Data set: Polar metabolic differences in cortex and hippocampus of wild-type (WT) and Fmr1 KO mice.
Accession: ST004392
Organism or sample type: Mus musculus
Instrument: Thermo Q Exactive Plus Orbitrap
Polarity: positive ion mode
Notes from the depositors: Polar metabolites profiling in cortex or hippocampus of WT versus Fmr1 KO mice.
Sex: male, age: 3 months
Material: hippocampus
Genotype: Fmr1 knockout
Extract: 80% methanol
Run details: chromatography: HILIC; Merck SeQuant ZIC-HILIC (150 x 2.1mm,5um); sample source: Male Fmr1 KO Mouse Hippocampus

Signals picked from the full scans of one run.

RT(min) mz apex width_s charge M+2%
5.04 301.139 1.3e5 19 - -
5.04 255.145 1.0e5 33 - -
5.04 297.242 5.7e4 29 - -
5.04 134.118 5.7e4 25 - -
5.04 374.106 4.7e4 16 - -
5.04 191.164 4.2e4 16 - -
5.04 182.081 3.7e4 13 - -
5.04 147.168 3.5e4 6 - -
5.07 137.040 5.7e5 7 - -
5.07 100.112 5.5e5 36 - -
5.07 300.277 1.9e5 49 - -
5.07 289.040 1.5e5 14 - -
5.07 112.076 1.4e5 45 - -
5.07 137.034 1.1e5 22 - -
5.07 246.145 6.8e4 46 - -
5.07 131.090 6.4e4 38 - -
5.09 217.107 5.3e4 10 - -
5.09 212.108 5.2e4 14 - -
5.09 152.038 4.7e4 10 - -
5.09 167.154 4.6e4 6 - -
5.12 85.029 3.8e5 6 - -
5.12 330.059 2.5e5 29 - -
5.12 258.242 7.6e4 24 - -
5.12 154.086 6.8e4 60 - -
5.12 122.071 6.6e4 30 - -
5.12 153.091 5.7e4 10 - -
5.12 312.362 5.3e4 16 - -
5.12 79.022 5.3e4 14 - -
5.12 231.097 5.0e4 26 - -
5.12 220.133 4.9e4 7 - -
5.14 137.061 1.7e5 16 - -
5.14 286.958 1.1e5 94 - -
5.14 122.035 9.8e4 20 - -
5.14 223.996 5.1e4 19 - -
5.14 279.232 3.6e4 13 - -
5.17 139.098 3.7e5 16 - -
5.17 120.102 1.7e5 20 - -
5.17 137.057 1.5e5 13 - -
5.17 199.169 7.8e4 20 - -
5.17 168.065 7.1e4 53 - -
5.17 183.101 6.1e4 27 - -
5.17 260.193 4.5e4 17 - -
5.19 114.055 2.9e5 27 - -
5.19 123.040 2.5e5 50 - -
5.19 324.217 1.0e5 113 - -
5.19 175.131 7.1e4 60 - -
5.19 286.238 6.9e4 17 - -
5.19 224.114 5.5e4 17 - -
5.19 290.269 3.8e4 7 - -
5.21 119.035 4.1e5 13 - -
5.21 181.010 1.5e5 19 - -
5.21 136.993 1.1e5 16 - -
5.21 401.250 9.3e4 35 - -
5.21 120.066 8.3e4 29 - -
5.21 83.086 7.2e4 88 - -
5.24 110.035 3.7e5 20 - -
5.24 102.055 3.5e5 26 - -
5.24 139.061 2.2e5 17 - -
5.24 283.140 2.1e5 39 - -
5.24 152.071 1.5e5 33 - -
5.24 94.040 1.4e5 20 - -
5.24 127.123 1.3e5 16 - -
5.24 172.133 7.4e4 73 - -
5.24 163.075 6.3e4 19 - -
5.24 146.027 4.9e4 13 - -
5.24 87.064 4.1e4 26 - -
5.26 228.098 2.8e5 20 - -
5.26 273.084 1.6e5 17 - -
5.26 128.954 9.9e4 42 - -
5.26 160.025 9.2e4 26 - -
5.26 339.264 7.6e4 50 - -
5.26 314.269 7.4e4 27 - -
5.26 192.138 7.3e4 29 - -
5.26 120.019 6.5e4 20 - -
5.26 112.049 6.1e4 13 - -
5.26 234.185 6.0e4 14 - -
5.26 213.123 5.7e4 10 - -
5.26 307.151 5.1e4 16 - -
5.26 98.060 4.8e4 27 - -
5.26 122.097 4.0e4 14 - -
5.28 240.109 1.6e5 30 - -
5.28 95.086 7.3e4 70 - -
5.28 164.038 6.7e4 20 - -
5.28 284.135 6.5e4 13 - -
5.28 171.109 5.7e4 21 - -
5.28 147.077 5.1e4 11 - -
5.28 251.200 4.8e4 7 - -
5.31 102.092 5.7e5 29 - -
5.31 137.030 1.7e5 22 - -
5.31 208.098 1.1e5 13 - -
5.31 253.085 7.8e4 27 - -
5.31 209.092 7.0e4 16 - -
5.31 227.113 5.8e4 9 - -
5.31 284.295 5.2e4 19 - -
5.31 99.056 4.5e4 23 - -
5.33 169.097 1.5e5 19 - -
5.33 137.107 1.1e5 24 - -
5.33 269.124 9.9e4 36 - -
5.33 105.074 8.1e4 68 - -
5.33 162.072 6.2e4 11 - -
5.33 186.222 6.0e4 42 - -
5.36 137.062 1.8e5 6 - -
5.36 182.165 1.7e5 95 - -
5.36 196.181 1.4e5 17 - -
5.36 204.149 1.0e5 20 - -
5.36 258.108 7.9e4 23 - -
5.36 183.095 6.2e4 37 - -
5.36 136.995 5.6e4 23 - -
5.36 174.113 5.4e4 10 - -
5.38 176.066 9.2e4 20 - -
5.38 97.992 6.1e4 29 - -
5.38 204.177 4.6e4 14 - -
5.40 243.170 1.9e5 23 - -
5.40 99.092 8.4e4 26 - -
5.40 204.080 5.3e4 19 - -
5.43 116.126 4.8e4 14 - -
5.45 96.081 3.4e5 234 - -
5.45 113.060 7.5e4 58 - -
5.45 162.112 7.4e4 14 - -
5.45 186.076 7.3e4 7 - -
5.48 204.102 2.3e5 21 - -
5.48 204.153 2.2e5 19 - -
5.48 204.142 1.8e5 21 - -
5.48 127.087 5.1e4 23 - -
5.48 97.065 3.0e4 10 - -
5.50 427.108 5.5e5 13 1 -
5.50 205.121 5.3e5 27 - -
5.50 241.079 4.5e5 29 - -
5.50 174.076 9.7e4 70 - -
5.50 688.154 8.8e4 20 - -
5.50 140.011 8.0e4 69 - -
5.52 72.081 5.7e5 14 - -
5.52 204.110 5.6e5 29 1 -
5.52 204.149 2.5e5 7 - -
5.52 204.139 2.2e5 34 - -
5.52 204.099 1.4e5 11 - -
5.52 143.154 1.1e5 56 - -
5.52 257.053 1.1e5 20 - -
5.52 708.510 5.8e4 11 - -
5.52 167.154 5.6e4 32 - -
5.52 109.076 5.4e4 11 - -
5.55 204.104 3.6e5 10 - -
5.55 204.092 3.4e5 11 - -
5.55 204.145 1.8e5 26 - -
5.55 159.075 6.5e4 13 - -
5.55 124.036 6.3e4 17 - -
5.55 165.062 5.0e4 10 - -
5.55 108.081 4.7e4 19 - -
5.57 241.179 7.6e4 82 - -
5.57 286.237 6.6e4 10 - -
5.59 116.071 5.3e5 34 - -
5.59 115.123 4.4e5 99 - -
5.59 76.076 3.9e5 26 - -
5.59 118.082 2.0e5 11 - -
5.59 175.108 7.6e4 33 - -
5.62 106.087 1.9e5 19 - -
5.62 186.113 9.0e4 33 - -
5.62 222.112 8.0e4 47 - -
5.62 118.098 5.3e4 17 - -
5.64 509.160 1.8e5 19 - -
5.64 134.081 9.3e4 19 - -
5.67 98.097 1.5e5 195 - -
5.67 204.095 1.3e5 10 - -
5.67 198.185 6.8e4 9 - -
5.69 137.040 5.5e5 19 - -
5.69 183.185 2.4e5 12 - -
5.69 156.158 1.8e5 12 - -
5.69 233.113 1.6e5 22 - -
5.69 271.143 8.5e4 40 - -
5.69 193.122 7.0e4 69 - -
5.69 173.092 6.8e4 14 - -
5.69 119.093 6.7e4 16 - -
5.71 72.081 5.7e5 9 - -
5.71 118.082 3.8e5 7 - -
5.71 309.041 2.6e5 35 - -
5.71 118.081 2.4e5 19 - -
5.71 417.376 1.4e5 52 - -
5.71 264.155 1.1e5 13 - -
5.71 140.143 6.6e4 29 - -
5.71 171.109 6.5e4 12 - -
5.71 101.116 5.1e4 29 - -
5.74 202.071 2.2e5 16 - -
5.74 261.088 1.1e5 26 - -
5.74 328.160 8.7e4 24 - -
5.74 277.062 8.4e4 23 - -
5.74 292.066 7.5e4 32 - -
5.76 119.035 3.8e5 20 - -
5.76 372.151 1.6e5 26 - -
5.76 118.074 1.3e5 17 - -
5.76 529.168 1.3e5 17 - -
5.76 118.099 1.2e5 6 - -
5.76 131.118 1.1e5 140 - -
5.76 188.092 1.0e5 91 - -
5.76 269.107 9.2e4 29 - -
5.76 152.057 8.8e4 23 - -
5.76 170.118 6.9e4 30 - -
5.76 118.128 6.7e4 14 - -
5.76 329.140 5.6e4 23 - -
5.76 376.047 5.2e4 7 - -
5.79 184.064 5.6e5 14 - -
5.79 118.082 4.1e5 20 - -
5.79 110.035 3.6e5 20 - -
5.79 313.052 1.9e5 32 - -
5.79 118.073 1.2e5 22 - -
5.79 275.160 1.2e5 13 - -
5.79 118.078 9.3e4 23 - -
5.81 127.073 4.8e5 10 - -
5.81 357.188 2.0e5 30 - -
5.81 359.103 8.6e4 12 - -
5.81 157.097 6.0e4 12 - -
5.81 310.095 5.9e4 10 - -
5.83 328.136 3.6e5 32 - -
5.83 175.071 2.4e5 19 - -
5.83 502.157 1.9e5 30 - -
5.83 270.085 1.6e5 22 - -
5.83 137.056 1.5e5 10 - -
5.83 342.177 1.3e5 12 - -
5.83 136.994 1.1e5 22 - -
5.83 151.058 1.0e5 13 - -
5.83 327.141 8.0e4 17 - -
5.83 439.193 5.7e4 17 - -
5.86 479.149 3.3e5 26 1 -
5.86 141.066 3.3e5 23 - -
5.86 164.092 2.1e5 27 - -
5.86 156.042 2.0e5 32 - -
5.86 87.027 1.8e5 14 - -
5.86 184.181 1.8e5 162 - -
5.86 85.048 1.7e5 25 - -
5.86 94.040 9.7e4 24 - -
5.86 89.108 9.7e4 43 - -
5.86 161.096 8.4e4 62 - -
5.86 277.199 7.7e4 68 - -
5.86 235.165 7.6e4 12 - -
5.86 122.097 6.3e4 9 - -
5.86 113.110 6.2e4 20 - -
5.86 368.193 5.6e4 17 - -
5.86 232.191 5.3e4 10 - -
5.88 127.016 2.9e5 347 - -
5.88 118.093 1.8e5 20 - -
5.88 373.061 9.0e4 17 - -
5.88 189.094 8.8e4 13 - -
5.88 168.069 7.9e4 20 - -
5.88 382.146 7.5e4 24 - -
5.88 130.055 7.3e4 13 - -
5.88 134.031 5.3e4 13 - -
5.91 118.091 4.6e5 10 - -
5.91 126.066 4.0e5 19 - -
5.91 102.055 3.6e5 26 - -
5.91 137.060 9.9e4 23 - -
5.91 130.065 8.4e4 22 - -
5.91 246.108 7.4e4 22 - -
5.93 218.150 3.1e5 22 - -
5.93 143.082 2.6e5 26 - -
5.93 258.108 2.3e5 22 - -
5.93 830.301 1.7e5 26 - -
5.93 852.311 7.4e4 9 - -
5.93 189.068 4.7e4 16 - -
5.95 144.081 4.2e5 19 - -
5.95 284.134 1.1e5 35 - -
5.95 115.054 7.5e4 13 - -
5.98 159.092 4.7e5 17 - -
5.98 83.061 3.3e5 40 - -
5.98 212.104 2.4e5 29 - -
5.98 170.060 1.7e5 20 - -
5.98 166.107 1.3e5 16 - -
5.98 393.177 1.1e5 13 - -
5.98 134.118 8.2e4 66 - -
5.98 160.076 6.9e4 6 - -
5.98 240.142 6.7e4 61 - -
5.98 113.071 6.2e4 10 - -
6.00 118.065 5.2e5 22 - -
6.00 512.173 3.9e5 17 1 -
6.00 132.081 3.1e5 16 - -
6.00 227.043 2.5e5 14 - -
6.00 889.034 1.8e5 13 - -
6.00 132.077 4.7e4 13 - -
6.03 227.079 4.7e5 14 - -
6.03 147.076 3.8e5 27 - -
6.03 534.155 2.2e5 16 - -
6.03 249.061 2.2e5 12 - -
6.03 778.656 1.4e5 14 - -
6.03 156.138 5.5e4 13 - -
6.05 889.319 1.7e5 20 - -
6.05 190.084 1.1e5 27 - -
6.05 189.096 1.0e5 10 - -
6.05 692.029 1.0e5 14 - -
6.05 223.069 6.8e4 13 - -
6.05 313.176 6.7e4 41 - -
6.05 216.158 6.3e4 6 - -
6.07 234.145 4.8e5 26 - -
6.07 103.956 3.8e5 10 - -
6.07 829.899 3.5e5 9 3 -
6.07 778.469 1.8e5 14 - -
6.07 243.053 1.5e5 16 - -
6.07 191.091 1.2e5 30 - -
6.07 101.071 1.1e5 29 - -
6.07 830.433 1.0e5 12 - -
6.07 236.113 6.9e4 23 - -
6.07 156.102 6.3e4 12 - -
6.10 367.143 2.7e5 27 - -
6.10 889.248 2.7e5 12 - -
6.10 732.501 1.7e5 12 - -
6.10 732.324 1.3e5 13 - -
6.10 176.038 9.5e4 16 - -
6.10 122.071 5.7e4 12 - -
6.12 156.065 2.4e5 20 - -
6.12 732.442 2.2e5 12 - -
6.12 131.162 1.6e5 35 - -
6.12 148.060 1.6e5 17 - -
6.12 777.280 1.1e5 9 - -
6.12 957.575 8.9e4 20 - -
6.12 205.082 8.5e4 17 - -
6.12 119.016 8.0e4 10 - -
6.12 175.108 6.3e4 7 - -
6.12 193.095 5.6e4 10 - -
6.12 208.133 5.1e4 17 - -
6.15 119.086 5.7e5 79 - -
6.15 179.048 3.0e5 27 - -
6.15 829.967 2.6e5 7 - -
6.15 87.092 2.4e5 188 - -
6.15 732.383 2.3e5 23 - -
6.15 267.155 8.4e4 26 - -
6.15 246.079 7.4e4 22 - -
6.15 133.101 7.3e4 65 - -
6.15 112.076 5.8e4 26 - -
6.15 232.191 4.8e4 28 - -
6.15 163.075 4.5e4 22 - -
6.17 732.560 1.8e5 30 - -
6.17 106.050 1.3e5 20 - -
6.17 199.063 9.2e4 20 - -
6.17 339.264 7.0e4 55 - -
6.17 199.169 5.0e4 16 - -
6.20 778.094 3.5e5 22 - -
6.20 830.033 3.1e5 16 - -
6.20 830.099 2.8e5 25 - -
6.20 778.219 2.7e5 20 - -
6.20 889.391 2.0e5 13 - -
6.20 732.737 1.8e5 13 - -
6.20 889.178 1.6e5 16 - -
6.20 691.862 1.5e5 7 - -
6.20 777.969 1.3e5 10 - -
6.20 112.046 1.2e5 12 - -
6.20 162.022 1.0e5 26 - -
6.20 261.181 7.9e4 20 - -
6.20 100.051 6.0e4 9 - -
6.22 778.156 3.4e5 29 - -
6.22 150.077 3.3e5 20 - -
6.22 829.832 3.1e5 10 - -
6.22 121.040 1.2e5 19 - -
6.22 477.162 1.2e5 25 - -
6.22 236.149 1.2e5 29 - -
6.22 357.151 8.4e4 16 - -
6.22 732.266 7.6e4 16 - -
6.22 232.169 5.8e4 33 - -
6.22 159.157 5.8e4 29 - -
6.22 231.000 5.6e4 17 - -
6.22 141.091 5.2e4 35 - -
6.24 282.048 4.9e5 23 1 -
6.24 205.118 2.1e5 22 - -
6.24 509.160 2.0e5 17 - -
6.24 778.030 1.9e5 14 - -
6.24 455.180 1.7e5 23 - -
6.24 889.105 1.4e5 9 - -
6.24 830.365 1.0e5 12 - -
6.24 691.916 8.6e4 12 - -
6.24 94.040 7.1e4 17 - -
6.27 187.037 2.7e5 22 - -
6.27 222.097 2.6e5 38 - -
6.27 889.535 2.0e5 9 - -
6.27 170.970 1.9e5 19 - -
6.27 829.765 1.1e5 12 - -
6.27 245.090 5.4e4 9 - -
6.27 154.086 5.0e4 15 - -
6.29 113.000 5.0e5 23 - -
6.29 830.166 2.5e5 12 - -
6.29 778.406 2.1e5 16 - -
6.29 113.048 2.0e5 16 - -
6.29 188.128 1.9e5 22 - -
6.29 214.099 1.4e5 75 - -
6.29 303.141 7.7e4 28 - -
6.29 220.118 5.9e4 12 - -
6.29 253.216 4.5e4 17 - -
6.32 185.165 5.8e5 26 1 -
6.32 778.344 2.2e5 13 - -
6.32 95.024 1.3e5 26 - -
6.32 168.066 1.2e5 44 - -
6.32 134.081 1.0e5 25 - -
6.32 261.144 9.2e4 26 - -
6.32 191.103 7.7e4 30 - -
6.32 295.129 5.7e4 15 - -
6.32 219.174 5.5e4 26 - -
6.32 228.123 4.9e4 15 - -
6.32 123.117 4.6e4 13 - -
6.34 194.118 5.4e5 208 - -
6.34 186.076 4.0e5 42 - -
6.34 104.107 3.8e5 12 - -
6.34 160.060 2.2e5 20 - -
6.34 193.118 1.8e5 16 - -
6.34 172.112 1.7e5 9 - -
6.34 209.019 1.5e5 19 - -
